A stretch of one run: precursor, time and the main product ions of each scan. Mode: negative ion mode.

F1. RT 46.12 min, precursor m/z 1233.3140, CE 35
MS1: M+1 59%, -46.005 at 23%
647.6893;20, 920.2373;21, 968.8431;6, 1100.5632;18, 1212.6615;100, 1215.4785;23

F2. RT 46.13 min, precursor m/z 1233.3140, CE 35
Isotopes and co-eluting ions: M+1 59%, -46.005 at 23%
448.5139;26, 588.3756;29, 639.3909;74, 732.3441;21, 825.2991;100, 914.5142;48, 993.2471;67, 1071.2970;95, 1111.5138;43, 1155.5327;46, 1159.6157;12, 1189.8813;94, 1214.5526;26

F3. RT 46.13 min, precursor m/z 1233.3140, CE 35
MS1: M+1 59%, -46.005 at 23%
361.3522;59, 502.4314;15, 542.3391;57, 648.3895;30, 661.3731;35, 801.7240;16, 830.6111;100, 899.7820;16, 935.4945;50, 1005.4197;22, 1130.1646;36, 1172.3826;28, 1181.6488;19, 1217.9000;25

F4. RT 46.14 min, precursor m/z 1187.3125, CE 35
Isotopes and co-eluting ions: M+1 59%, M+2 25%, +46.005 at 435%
579.5455;5, 582.5764;6, 593.1338;100, 965.2179;15, 973.6019;41, 1169.6702;7

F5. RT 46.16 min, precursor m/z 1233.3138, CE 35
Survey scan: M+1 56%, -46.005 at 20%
616.1464;9, 638.2097;44, 640.2885;12, 703.5178;25, 816.9734;25, 888.5393;15, 912.5630;16, 1039.3562;9, 1194.7476;100, 1214.2972;14, 1215.2075;16, 1216.1426;52

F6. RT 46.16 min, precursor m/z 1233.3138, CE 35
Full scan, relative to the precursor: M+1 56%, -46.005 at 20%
551.3839;26, 609.9230;23, 629.4680;16, 640.0579;12, 721.2861;9, 789.9456;86, 887.3337;37, 889.3708;45, 927.0549;15, 1147.3123;17, 1173.7312;24, 1190.6809;58, 1215.8036;22, 1218.0779;100

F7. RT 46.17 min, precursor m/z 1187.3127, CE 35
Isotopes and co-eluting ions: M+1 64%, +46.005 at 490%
593.3511;32, 611.3309;50, 643.4157;48, 893.5421;34, 901.3956;29, 915.5906;100, 965.0188;15, 1125.5532;41

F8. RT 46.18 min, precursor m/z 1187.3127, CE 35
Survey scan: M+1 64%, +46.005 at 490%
593.2979;100

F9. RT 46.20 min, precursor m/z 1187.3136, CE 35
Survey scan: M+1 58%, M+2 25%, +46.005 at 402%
593.2136;100, 610.2279;14, 1111.9487;30, 1125.6871;17, 1169.5093;78

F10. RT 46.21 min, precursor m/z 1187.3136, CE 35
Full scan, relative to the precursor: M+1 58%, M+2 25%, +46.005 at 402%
425.1199;3, 593.3093;100, 594.3901;6, 599.1567;2, 879.4160;3, 918.6594;4, 1011.7151;2, 1116.5483;3, 1143.6548;3, 1169.3075;4

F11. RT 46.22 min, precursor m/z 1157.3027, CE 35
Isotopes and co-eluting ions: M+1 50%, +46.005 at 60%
563.1147;25, 862.1825;63, 863.0945;70, 981.3254;43, 1113.4443;65, 1120.8094;32, 1127.7360;100, 1139.5311;12

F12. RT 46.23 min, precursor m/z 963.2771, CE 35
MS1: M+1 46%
593.3023;100, 594.3090;3, 918.6167;2, 930.3583;2, 944.5060;3, 945.5616;3

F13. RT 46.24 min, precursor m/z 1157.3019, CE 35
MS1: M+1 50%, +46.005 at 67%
337.2214;43, 563.5317;39, 593.8040;90, 653.4730;37, 839.0723;80, 847.7014;65, 894.2814;100, 956.5620;65, 1111.5176;34, 1121.5597;87, 1139.3694;84

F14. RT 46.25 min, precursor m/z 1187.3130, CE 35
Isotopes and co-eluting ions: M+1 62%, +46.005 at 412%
389.3530;9, 553.0797;7, 593.3071;100, 616.2490;7, 652.1063;16, 675.4967;6, 721.9504;6, 733.2900;8, 917.8263;14, 935.6971;22, 1044.2870;24, 1070.1875;16, 1102.2896;19, 1168.9352;25

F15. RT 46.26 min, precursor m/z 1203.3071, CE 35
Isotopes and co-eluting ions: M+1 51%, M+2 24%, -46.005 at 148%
497.2362;24, 563.2092;21, 630.1639;17, 677.3430;19, 769.1140;12, 805.9829;100, 1023.6794;37, 1107.1329;62, 1185.3141;25

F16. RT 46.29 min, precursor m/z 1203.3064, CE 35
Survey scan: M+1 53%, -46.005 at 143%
370.9532;46, 543.1433;34, 593.5422;92, 629.0674;100, 694.3877;73, 853.4795;73, 866.0576;32, 900.3562;26, 927.6772;40, 1023.6475;90, 1040.5984;36, 1124.1870;28, 1173.5942;37, 1182.3928;43

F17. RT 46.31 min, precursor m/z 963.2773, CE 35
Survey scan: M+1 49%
299.1372;3, 593.3163;100, 735.2038;2, 900.6326;2, 915.2004;2, 918.1045;3, 919.3647;6, 944.5316;3

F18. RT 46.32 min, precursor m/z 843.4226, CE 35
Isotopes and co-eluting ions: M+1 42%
343.3607;5, 505.5052;24, 649.5183;4, 665.5315;24, 666.8353;5, 667.5386;35, 681.4777;5, 781.5668;10, 783.1956;6, 799.3185;5, 807.4178;7, 813.5884;9, 824.9799;37, 825.6016;100

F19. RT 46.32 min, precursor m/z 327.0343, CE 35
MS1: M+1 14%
245.1045;100

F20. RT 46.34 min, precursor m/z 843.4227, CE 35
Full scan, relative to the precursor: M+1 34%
343.3724;6, 505.5090;23, 665.4719;23, 666.8355;10, 667.5521;33, 681.4863;4, 763.4354;3, 781.5579;15, 783.4073;7, 799.4449;6, 807.3651;6, 813.6660;10, 824.8424;19, 825.5910;100

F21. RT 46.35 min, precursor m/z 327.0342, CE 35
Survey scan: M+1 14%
245.0909;100

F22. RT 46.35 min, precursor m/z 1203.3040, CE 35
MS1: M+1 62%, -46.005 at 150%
570.4365;64, 674.2169;43, 683.5367;57, 709.3571;25, 909.2263;30, 939.4596;72, 951.0404;30, 1063.3799;30, 1113.1147;89, 1142.0789;100, 1157.6095;49, 1183.4738;52, 1184.6183;50, 1185.3096;39

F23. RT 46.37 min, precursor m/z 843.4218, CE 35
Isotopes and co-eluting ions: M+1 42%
343.3051;3, 487.2750;4, 505.5383;25, 649.5137;4, 665.3995;19, 666.9333;9, 667.6476;25, 681.3529;3, 763.4636;6, 781.4438;6, 807.5605;6, 813.5369;5, 824.4084;14, 825.4595;100

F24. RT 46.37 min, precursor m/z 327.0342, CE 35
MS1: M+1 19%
245.1206;100

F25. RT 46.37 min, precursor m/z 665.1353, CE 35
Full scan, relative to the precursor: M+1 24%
299.1760;9, 371.4261;7, 471.3743;14, 476.3308;8, 488.4346;22, 489.4731;100, 503.3935;15, 506.3954;9, 603.4720;29, 604.4354;28, 619.3281;7, 623.3599;11, 646.5536;29, 647.3517;27

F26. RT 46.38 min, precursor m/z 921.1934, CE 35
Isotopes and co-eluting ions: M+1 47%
324.9814;41, 326.0808;35, 327.0317;46, 563.3029;46, 593.2792;59, 740.1876;16, 743.6271;43, 744.4710;100, 745.4626;39, 833.3976;24, 841.7159;19, 876.3611;45, 877.4009;41, 885.4686;22

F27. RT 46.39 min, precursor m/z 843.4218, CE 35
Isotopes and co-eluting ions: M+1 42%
343.3786;4, 505.3977;22, 506.5253;8, 665.4776;18, 666.5000;5, 667.4933;34, 668.5882;11, 763.5620;4, 781.4463;10, 783.4697;7, 807.5079;6, 813.5786;5, 825.5162;100, 826.5659;38

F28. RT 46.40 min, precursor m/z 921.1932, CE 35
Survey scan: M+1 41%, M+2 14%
324.9814;28, 326.4030;36, 327.1804;43, 563.2531;31, 564.3820;38, 593.2488;30, 594.2934;13, 611.3730;15, 743.7036;47, 744.5900;100, 745.5005;21, 876.4471;30, 877.1373;25, 902.4005;18

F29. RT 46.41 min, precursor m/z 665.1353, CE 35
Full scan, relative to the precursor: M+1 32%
371.2944;5, 471.5046;6, 487.1949;6, 488.7551;32, 489.5281;100, 521.5425;5, 603.5311;8, 620.7070;6, 621.3748;10, 629.3527;11, 632.4738;5, 637.3145;11, 646.4730;39, 647.3336;96

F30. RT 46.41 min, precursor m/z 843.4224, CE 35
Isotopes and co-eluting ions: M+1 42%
343.4082;4, 487.5244;4, 505.4257;17, 506.5043;6, 665.5192;16, 666.4807;7, 667.4959;34, 668.5132;11, 763.5839;7, 781.5472;5, 783.5714;4, 807.3665;7, 825.5381;100, 826.5323;37

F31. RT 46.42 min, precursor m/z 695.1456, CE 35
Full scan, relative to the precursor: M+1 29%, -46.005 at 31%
357.3932;42, 501.3749;5, 507.3951;4, 519.4920;46, 537.1994;7, 559.4687;5, 579.6501;9, 615.3405;5, 633.7080;7, 634.3728;7, 635.4064;5, 651.4174;12, 665.4886;37, 677.5020;100

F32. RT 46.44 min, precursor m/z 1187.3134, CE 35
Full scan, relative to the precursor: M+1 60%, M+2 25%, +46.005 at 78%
488.4984;12, 579.8357;23, 593.1443;100, 594.2115;76, 695.0150;11, 768.7141;18, 875.1588;15, 898.3176;11, 905.4336;12, 996.7290;16, 1027.5636;12, 1080.7540;13, 1156.1407;15, 1171.3038;24

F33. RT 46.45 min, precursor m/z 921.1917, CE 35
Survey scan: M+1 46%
325.0721;46, 326.1858;34, 327.0091;45, 475.0162;11, 563.2216;11, 564.3039;29, 593.2181;16, 594.3145;25, 743.4451;27, 744.4368;100, 745.5445;28, 876.4442;18, 877.4340;19, 903.2071;5

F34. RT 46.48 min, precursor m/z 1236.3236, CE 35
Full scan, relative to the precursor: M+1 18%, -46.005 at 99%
375.7546;18, 641.7523;77, 642.3617;68, 643.8452;19, 646.0410;28, 654.7159;22, 700.9307;35, 765.1875;31, 1104.1333;46, 1124.6677;40, 1147.1848;19, 1191.2445;100, 1191.8501;55, 1218.6611;30

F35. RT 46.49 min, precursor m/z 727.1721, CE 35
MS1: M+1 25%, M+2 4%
252.1535;6, 272.1375;10, 283.1981;26, 328.1707;38, 415.3535;8, 509.8610;28, 551.5688;8, 635.5703;15, 666.4666;8, 667.4644;36, 672.4347;31, 690.3546;24, 708.3740;100, 709.4084;36

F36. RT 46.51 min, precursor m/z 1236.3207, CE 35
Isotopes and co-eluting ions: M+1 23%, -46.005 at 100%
421.2536;6, 480.0896;8, 642.0508;89, 643.3503;13, 849.4879;20, 1084.9381;10, 1185.7048;8, 1190.6697;100, 1191.5010;13, 1219.3195;3

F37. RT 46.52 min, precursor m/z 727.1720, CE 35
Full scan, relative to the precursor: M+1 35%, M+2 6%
334.2860;6, 450.2146;6, 593.5690;12, 600.6280;6, 605.2953;5, 643.2653;6, 666.5962;30, 667.5703;23, 683.2287;26, 685.5439;9, 691.4398;16, 694.5470;10, 708.2282;11, 709.4506;100

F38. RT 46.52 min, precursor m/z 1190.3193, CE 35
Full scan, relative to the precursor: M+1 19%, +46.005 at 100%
573.3384;88, 595.3127;25, 683.2146;100, 1001.5002;20, 1006.5959;11, 1033.7128;10, 1101.5070;45, 1121.8265;14, 1129.2855;31, 1130.2817;98, 1146.0376;32, 1158.4353;41, 1172.4274;24

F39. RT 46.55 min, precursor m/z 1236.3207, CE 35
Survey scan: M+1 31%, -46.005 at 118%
373.0840;9, 391.1977;9, 410.0938;10, 642.0776;100, 644.4991;24, 727.9924;6, 773.6767;7, 842.3099;12, 1043.7848;9, 1114.2007;21, 1116.3467;22, 1187.5176;13, 1191.6428;18

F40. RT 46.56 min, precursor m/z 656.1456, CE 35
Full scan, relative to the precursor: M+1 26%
593.1945;100

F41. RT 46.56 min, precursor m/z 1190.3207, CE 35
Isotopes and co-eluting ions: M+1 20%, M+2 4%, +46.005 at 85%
566.2873;39, 593.6567;25, 595.4773;66, 644.3574;20, 683.2953;19, 821.6107;23, 954.6869;58, 1004.4153;24, 1099.6403;68, 1101.2736;100, 1158.3596;48, 1171.1451;29, 1172.1195;21

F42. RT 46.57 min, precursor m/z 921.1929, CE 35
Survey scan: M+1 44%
327.0900;65, 328.1019;14, 505.5146;10, 683.6437;10, 738.8347;10, 745.5778;100, 746.5416;14, 789.4016;11, 799.5128;11, 859.5549;17, 860.2486;9, 877.3679;19, 878.2897;25, 903.5721;21

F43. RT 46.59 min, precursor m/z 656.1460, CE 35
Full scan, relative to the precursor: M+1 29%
354.9008;5, 475.4821;2, 523.4924;4, 525.1499;3, 593.3062;100, 597.6298;3, 620.8737;23, 625.6832;5, 637.5543;12, 638.3316;4

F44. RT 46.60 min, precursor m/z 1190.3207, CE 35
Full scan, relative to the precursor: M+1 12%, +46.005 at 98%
491.5400;100, 496.0273;71, 667.5457;35, 683.4311;53, 1026.1565;33, 1027.8096;18, 1028.7625;14, 1160.2529;13, 1171.5778;34, 1172.5151;27

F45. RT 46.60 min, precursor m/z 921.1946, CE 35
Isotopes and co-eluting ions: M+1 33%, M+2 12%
327.0511;58, 328.1571;16, 508.4922;16, 640.5364;13, 669.5537;12, 740.5751;29, 745.6349;100, 746.4507;17, 807.4626;18, 824.4536;21, 837.4604;41, 877.3519;48, 887.4589;15, 900.5319;27

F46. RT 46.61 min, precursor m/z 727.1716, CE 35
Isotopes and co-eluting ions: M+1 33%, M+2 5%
269.0078;50, 358.2595;20, 548.1478;13, 555.4391;19, 594.2033;100, 626.1069;35, 651.9738;15, 667.4085;22, 684.4030;14, 709.0763;25, 710.5369;27

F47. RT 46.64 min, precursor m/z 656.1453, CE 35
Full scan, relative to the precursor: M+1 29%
593.2221;100

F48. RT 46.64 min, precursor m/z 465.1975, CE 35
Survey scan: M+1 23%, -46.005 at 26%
148.9362;2, 220.9109;3, 293.2281;2, 311.0945;12, 419.1200;100

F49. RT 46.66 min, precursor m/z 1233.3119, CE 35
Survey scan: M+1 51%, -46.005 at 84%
638.2876;10, 641.0209;38, 771.2040;7, 771.9931;5, 924.4972;14, 932.3947;100, 933.4042;35, 1083.8719;21, 1113.2162;5, 1145.4998;34, 1147.1840;24, 1167.6666;13, 1213.2843;13, 1214.1423;21

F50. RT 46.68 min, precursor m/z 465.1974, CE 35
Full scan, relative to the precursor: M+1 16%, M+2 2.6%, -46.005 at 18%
311.1096;12, 419.2088;100

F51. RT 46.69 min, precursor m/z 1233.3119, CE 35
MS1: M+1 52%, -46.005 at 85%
655.2158;26, 711.0959;30, 800.0710;27, 801.1814;33, 932.9497;100, 933.5524;14, 976.5696;38, 1057.3361;9, 1071.4526;11, 1212.5276;12, 1213.2065;54, 1215.3208;15

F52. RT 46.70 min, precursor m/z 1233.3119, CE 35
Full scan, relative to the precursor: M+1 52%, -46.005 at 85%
376.3834;39, 594.1570;88, 639.4612;78, 648.3967;49, 932.6982;99, 933.5520;17, 1101.6332;8, 1184.2375;100, 1215.2589;20, 1216.0911;79

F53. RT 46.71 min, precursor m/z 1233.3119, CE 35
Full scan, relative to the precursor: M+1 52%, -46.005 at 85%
506.2484;62, 564.2758;33, 594.3137;34, 686.9520;29, 773.3882;43, 939.6545;44, 1059.6902;28, 1116.6921;61, 1127.4756;38, 1145.1187;51, 1174.4541;36, 1190.6793;100, 1199.4531;29, 1214.8533;29

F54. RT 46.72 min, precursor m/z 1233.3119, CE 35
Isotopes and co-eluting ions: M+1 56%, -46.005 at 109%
585.4301;100, 638.2245;58, 647.1746;22, 698.8822;36, 770.3097;20, 770.9719;93, 932.4635;31, 933.2384;56, 1103.6934;21, 1113.4131;20, 1188.1702;30, 1213.0598;39

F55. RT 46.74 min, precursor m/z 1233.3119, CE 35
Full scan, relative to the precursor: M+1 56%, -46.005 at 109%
626.1383;100, 637.4039;59, 639.7068;72, 1113.2607;43, 1185.3861;98

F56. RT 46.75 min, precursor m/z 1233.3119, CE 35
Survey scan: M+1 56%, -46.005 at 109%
445.1972;33, 471.3429;15, 520.1705;23, 536.6074;23, 545.2415;23, 617.3057;18, 643.6161;81, 711.5533;59, 905.3331;38, 990.7379;100, 1042.4600;22, 1112.8633;13, 1198.3627;39, 1217.2822;54

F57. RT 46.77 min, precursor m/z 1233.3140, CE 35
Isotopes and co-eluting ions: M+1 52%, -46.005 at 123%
371.0315;17, 499.4857;38, 632.0154;26, 636.7701;26, 640.3917;19, 648.0356;62, 801.5994;11, 831.2809;8, 883.2402;22, 1104.1970;13, 1172.5010;20, 1201.5994;100, 1215.5725;13, 1216.2899;35

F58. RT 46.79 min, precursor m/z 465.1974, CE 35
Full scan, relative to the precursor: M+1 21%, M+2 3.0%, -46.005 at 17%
220.7701;4, 293.0826;3, 310.9907;13, 418.4805;9, 419.1336;100

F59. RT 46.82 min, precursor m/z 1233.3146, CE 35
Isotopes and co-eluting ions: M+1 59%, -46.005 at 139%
507.4437;15, 641.3846;50, 670.3446;48, 892.9537;9, 968.2515;100, 971.9121;32, 1077.8086;26, 1109.4664;36, 1114.3722;23, 1190.7378;18, 1205.8154;44, 1217.4199;68

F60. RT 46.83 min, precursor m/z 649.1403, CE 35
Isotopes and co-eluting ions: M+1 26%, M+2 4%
605.2200;100

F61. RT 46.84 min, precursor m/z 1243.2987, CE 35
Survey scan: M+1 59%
426.7460;48, 477.2598;50, 509.7747;15, 518.1429;13, 606.3293;33, 646.2437;48, 647.1764;65, 648.2086;100, 649.6888;12, 882.3984;15, 1050.1650;20, 1067.5210;63, 1081.4235;19, 1225.8018;21

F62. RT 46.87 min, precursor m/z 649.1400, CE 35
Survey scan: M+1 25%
605.1678;100

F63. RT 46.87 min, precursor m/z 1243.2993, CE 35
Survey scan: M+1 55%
426.2687;15, 465.0707;31, 515.0090;22, 619.1206;52, 648.1776;19, 688.4502;21, 717.2581;100, 755.2324;41, 887.2513;20, 1067.6329;72, 1157.5256;48, 1199.4841;12, 1225.6440;13

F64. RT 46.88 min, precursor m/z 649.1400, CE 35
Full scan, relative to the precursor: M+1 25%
315.3516;2, 458.3741;2, 472.4796;2, 562.2685;3, 583.2655;2, 590.1913;4, 594.0765;3, 605.3047;18, 606.2429;100, 609.4095;3, 613.2955;2, 614.4560;3, 631.3201;3, 632.2812;6

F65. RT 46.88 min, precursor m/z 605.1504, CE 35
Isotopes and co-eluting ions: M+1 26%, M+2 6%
269.0839;4, 545.2086;100, 563.3525;36

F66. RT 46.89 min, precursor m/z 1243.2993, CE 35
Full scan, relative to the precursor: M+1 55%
428.7109;25, 563.2321;50, 565.2021;60, 579.4339;45, 605.2910;97, 635.7633;25, 647.8888;27, 726.4011;44, 931.2633;100, 1064.3306;49, 1067.1980;29, 1084.3053;43, 1199.3070;67, 1225.4572;41

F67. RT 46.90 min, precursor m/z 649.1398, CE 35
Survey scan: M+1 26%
605.2141;100

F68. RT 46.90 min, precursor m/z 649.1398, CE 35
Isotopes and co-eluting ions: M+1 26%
605.3098;12, 606.2912;100, 631.3787;3, 632.3200;3

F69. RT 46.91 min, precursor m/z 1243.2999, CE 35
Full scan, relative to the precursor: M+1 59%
353.0912;34, 537.2908;88, 589.3623;100, 601.2898;60, 649.3882;71, 699.5208;27, 753.2150;83, 1067.3625;27, 1077.8872;25, 1182.9707;24

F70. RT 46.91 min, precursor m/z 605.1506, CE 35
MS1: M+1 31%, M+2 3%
269.1322;4, 545.2336;100, 563.2267;40

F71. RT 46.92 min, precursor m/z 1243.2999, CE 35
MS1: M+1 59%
545.4847;17, 669.5734;15, 735.6264;20, 753.4037;27, 755.4392;60, 889.5310;14, 931.4235;100, 977.6135;16, 1068.5822;15, 1190.9825;25, 1199.3363;25, 1201.3076;13, 1207.2714;13, 1225.1903;21

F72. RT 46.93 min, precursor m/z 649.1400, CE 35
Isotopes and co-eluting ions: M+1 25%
605.4127;22, 606.2151;100, 631.3082;2

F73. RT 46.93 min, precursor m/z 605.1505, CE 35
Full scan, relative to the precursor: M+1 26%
269.0658;4, 545.2328;100, 563.2171;34

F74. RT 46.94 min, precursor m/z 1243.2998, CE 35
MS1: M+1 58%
605.1804;14, 617.5757;5, 647.1861;6, 648.4282;7, 649.0807;19, 725.4542;9, 746.4512;25, 755.6229;6, 931.5784;100, 1114.7327;7, 1163.3818;23, 1186.5157;14, 1207.7943;11, 1225.7241;9

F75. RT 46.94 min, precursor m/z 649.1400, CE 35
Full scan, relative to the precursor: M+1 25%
519.2627;4, 573.5562;8, 591.1422;5, 597.1470;2, 605.2294;8, 606.1636;10, 607.2520;100, 609.3863;4, 615.2781;12, 632.3164;9, 633.3732;37, 636.2564;3

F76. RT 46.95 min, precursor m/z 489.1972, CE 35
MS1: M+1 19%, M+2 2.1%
285.0627;100, 286.1531;5, 327.1512;3, 405.1579;6, 429.2588;3, 443.2602;9, 471.3676;9

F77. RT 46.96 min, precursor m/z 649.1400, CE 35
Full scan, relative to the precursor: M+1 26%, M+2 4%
358.4216;2, 591.4233;5, 605.2391;6, 606.4410;15, 607.3502;100, 615.3868;6, 633.2973;23

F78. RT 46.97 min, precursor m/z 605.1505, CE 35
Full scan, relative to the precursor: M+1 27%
269.1180;4, 545.2535;100, 546.2090;38, 563.2160;40, 564.2343;13

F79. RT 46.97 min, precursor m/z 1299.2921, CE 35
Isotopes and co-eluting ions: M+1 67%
1036.4669;14, 1263.7729;100

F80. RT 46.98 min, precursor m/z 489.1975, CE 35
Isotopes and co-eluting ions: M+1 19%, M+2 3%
175.0886;2, 285.0666;100, 286.1574;6, 327.0120;2, 405.1754;5, 429.2085;5, 443.3017;10, 471.2188;10

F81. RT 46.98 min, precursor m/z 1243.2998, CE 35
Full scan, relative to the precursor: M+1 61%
415.3756;67, 650.3400;68, 669.2260;38, 726.6063;77, 822.4464;100, 932.4595;92, 1069.5103;73, 1085.1801;51, 1121.7878;64, 1165.3127;94, 1200.1754;50, 1201.1228;37, 1212.7441;37, 1227.7179;59

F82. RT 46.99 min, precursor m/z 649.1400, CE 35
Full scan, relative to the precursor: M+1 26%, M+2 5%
315.1440;2, 591.2571;3, 605.2620;8, 606.3180;5, 607.2371;100, 609.4208;2, 615.2838;5, 632.3652;3, 633.3539;9

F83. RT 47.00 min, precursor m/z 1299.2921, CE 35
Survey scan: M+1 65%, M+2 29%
1267.5394;100, 1281.6318;79

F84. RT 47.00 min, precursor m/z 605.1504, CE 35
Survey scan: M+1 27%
269.0871;3, 545.2337;100, 546.2606;35, 563.2378;40, 564.2508;13

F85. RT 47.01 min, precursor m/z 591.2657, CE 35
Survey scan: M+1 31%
173.0032;4, 175.0449;9, 415.2247;5, 429.1719;3, 473.2817;5, 485.3187;3, 503.4300;3, 509.1506;7, 511.3553;8, 531.3526;18, 543.2419;4, 555.3974;6, 572.7376;20, 573.4306;100

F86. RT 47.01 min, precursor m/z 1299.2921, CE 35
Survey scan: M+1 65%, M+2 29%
695.5240;30, 1165.7239;100, 1267.9285;91

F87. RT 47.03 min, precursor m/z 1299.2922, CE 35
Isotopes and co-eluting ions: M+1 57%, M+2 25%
433.4779;63, 1069.2578;100, 1257.2998;29

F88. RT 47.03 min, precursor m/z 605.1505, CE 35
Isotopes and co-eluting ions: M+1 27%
269.0884;5, 545.2689;100, 546.2368;37, 563.2092;37, 564.3557;12

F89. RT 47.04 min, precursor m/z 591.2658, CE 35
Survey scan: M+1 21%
173.0805;3, 174.9471;6, 214.9099;3, 396.9316;3, 415.2375;8, 429.2313;5, 473.2058;3, 491.2820;7, 509.1867;5, 531.3060;30, 534.3730;2, 555.5099;3, 572.1449;5, 573.3279;100

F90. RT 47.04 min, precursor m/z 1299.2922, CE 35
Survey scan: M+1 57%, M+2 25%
573.5448;48, 590.0063;100, 1087.0455;95, 1238.4204;28, 1252.4482;45, 1255.6411;86, 1262.9863;21

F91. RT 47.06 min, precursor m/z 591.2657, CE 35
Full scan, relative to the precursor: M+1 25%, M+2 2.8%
173.0770;5, 175.0965;3, 215.1719;2, 415.3416;8, 473.3772;3, 511.2102;4, 530.8086;3, 531.4598;10, 547.4665;2, 555.4106;6, 573.2864;100

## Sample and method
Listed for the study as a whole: Petroselinum crispum, blank sample
Mass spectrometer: LTQ-FT (Thermo Fisher Scientific)
Sample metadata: cultivar: Paramount; organism: Petroselinum crispum; treatment: cultivation shelf grown, 34S labeled
Project: LC-MS analysis of parsley
